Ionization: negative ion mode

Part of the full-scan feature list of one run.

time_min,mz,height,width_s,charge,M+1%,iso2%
18.35,246.928,4.9e1,39,-,-,-
18.48,303.777,5.7e1,59,-,-,-
18.52,301.780,5.4e1,14,-,-,-
18.55,363.706,4.4e1,15,-,-,-
18.67,307.778,5.6e1,27,-,-,-
18.69,248.932,5.8e1,10,-,-,-
18.71,302.779,8.5e1,20,-,-,-
18.74,304.774,9.5e1,41,-,-,-
18.74,248.930,5.9e1,52,-,-,-
18.76,310.777,4.5e1,13,-,-,-
18.82,362.708,4.8e1,11,-,-,-
18.86,308.770,6.8e1,14,-,-,-
18.91,305.774,6.8e1,21,-,-,-
18.91,300.777,5.2e1,26,-,-,-
18.93,246.926,4.5e1,16,-,-,-
18.94,250.933,6.1e1,69,-,-,-
19.27,305.775,5.8e1,20,-,-,-
19.27,310.776,4.9e1,18,-,-,-
19.28,250.937,4.8e1,6,-,-,-
19.32,301.774,5.1e1,10,-,-,-
